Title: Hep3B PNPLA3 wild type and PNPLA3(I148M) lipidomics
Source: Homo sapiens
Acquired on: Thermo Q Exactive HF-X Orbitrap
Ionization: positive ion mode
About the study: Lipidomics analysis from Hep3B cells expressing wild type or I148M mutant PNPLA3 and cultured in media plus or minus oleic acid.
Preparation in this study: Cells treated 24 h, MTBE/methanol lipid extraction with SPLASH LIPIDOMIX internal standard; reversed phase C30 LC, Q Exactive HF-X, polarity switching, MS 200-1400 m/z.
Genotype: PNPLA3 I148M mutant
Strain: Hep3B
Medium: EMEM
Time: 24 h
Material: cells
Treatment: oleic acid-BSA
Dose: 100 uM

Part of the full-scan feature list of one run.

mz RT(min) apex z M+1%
543.441 19.00 5.6e5 - -
1495.036 19.01 4.2e6 1 92
746.657 19.01 2.8e6 - -
313.321 19.01 1.5e6 - -
397.346 19.01 6.1e5 - -
1481.019 19.01 5.9e5 - -
880.719 19.02 4.0e6 - -
948.845 19.02 8.4e5 - -
800.686 19.02 6.7e5 - -
992.827 19.04 3.2e6 1 82
1457.021 19.04 3.0e6 1 80
367.336 19.04 2.6e6 1 26
546.285 19.04 5.6e5 - -
787.622 19.05 2.9e6 1 60
716.551 19.05 6.2e5 - -
911.800 19.05 6.1e5 - -
822.716 19.07 2.7e6 1 59
965.698 19.07 1.4e6 1 72
424.363 19.07 6.4e5 - -
495.440 19.08 4.7e6 1 38
949.725 19.08 3.7e6 1 77
854.723 19.08 2.9e6 1 52
999.741 19.08 2.5e6 1 69
1015.714 19.08 1.6e6 1 61
759.673 19.08 1.5e6 1 51
964.909 19.08 1.2e6 1 45
1541.367 19.08 1.2e6 - -
1515.348 19.08 9.8e5 1 112
1521.307 19.08 8.9e5 - -
726.690 19.08 8.5e5 - -
1000.900 19.08 8.3e5 - -
982.785 19.08 8.1e5 1 91
904.832 19.08 7.8e5 - -
939.739 19.08 7.7e5 1 76
682.615 19.08 7.1e5 - -
493.425 19.10 5.1e6 1 38
813.636 19.10 4.4e6 1 59
750.696 19.10 3.3e6 1 38
520.508 19.10 2.4e6 1 41
467.409 19.10 2.3e6 1 34
